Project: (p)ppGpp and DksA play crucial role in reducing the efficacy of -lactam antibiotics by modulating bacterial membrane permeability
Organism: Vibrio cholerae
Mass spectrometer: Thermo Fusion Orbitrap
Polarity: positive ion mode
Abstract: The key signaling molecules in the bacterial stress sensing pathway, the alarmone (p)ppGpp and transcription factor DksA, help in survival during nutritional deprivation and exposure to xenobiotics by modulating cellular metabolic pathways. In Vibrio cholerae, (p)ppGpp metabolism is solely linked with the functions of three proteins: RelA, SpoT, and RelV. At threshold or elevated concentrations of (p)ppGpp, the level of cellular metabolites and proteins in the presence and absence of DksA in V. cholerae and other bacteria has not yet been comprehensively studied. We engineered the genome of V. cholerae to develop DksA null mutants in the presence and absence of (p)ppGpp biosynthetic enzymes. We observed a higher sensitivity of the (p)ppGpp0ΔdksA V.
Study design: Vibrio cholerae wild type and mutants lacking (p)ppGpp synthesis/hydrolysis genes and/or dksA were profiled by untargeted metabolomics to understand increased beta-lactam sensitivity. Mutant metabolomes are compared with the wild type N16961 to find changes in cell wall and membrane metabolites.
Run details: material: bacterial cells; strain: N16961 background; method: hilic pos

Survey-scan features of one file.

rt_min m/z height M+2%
0.13 127.087 6.4e3 -
0.22 102.034 5.5e3 -
0.28 481.624 6.2e3 -
0.31 142.035 6.2e3 -
0.40 217.107 5.5e3 -
0.43 968.214 5.7e3 -
0.46 967.177 5.6e3 -
0.46 79.029 5.5e3 -
0.52 226.159 6.7e3 -
0.52 994.099 6.6e3 -
0.52 144.138 5.7e3 -
0.52 382.670 5.6e3 -
0.55 844.635 7.4e3 -
0.55 425.663 6.7e3 -
0.58 966.217 7.1e3 -
0.58 314.799 6.9e3 -
0.58 222.796 5.5e3 -
0.60 444.405 5.9e3 -
0.60 125.071 5.8e3 -
0.63 647.461 7.1e3 -
0.63 876.508 6.1e3 -
0.63 659.440 5.5e3 -
0.69 394.347 6.3e3 -
0.72 909.345 5.5e3 -
0.75 153.127 6.2e3 -
0.75 403.697 5.8e3 -
0.75 813.719 5.6e3 -
0.78 309.247 6.2e3 -
0.81 318.879 8.1e3 -
0.87 663.454 4.8e4 -
0.87 563.209 4.0e4 -
0.87 508.319 1.7e4 -
0.90 437.197 6.9e4 -
0.90 364.342 6.6e4 -
0.90 650.476 4.3e4 -
0.90 652.492 3.4e4 -
0.90 706.540 3.4e4 -
0.90 357.240 3.1e4 -
0.90 347.316 1.4e4 -
0.93 787.491 7.2e4 -
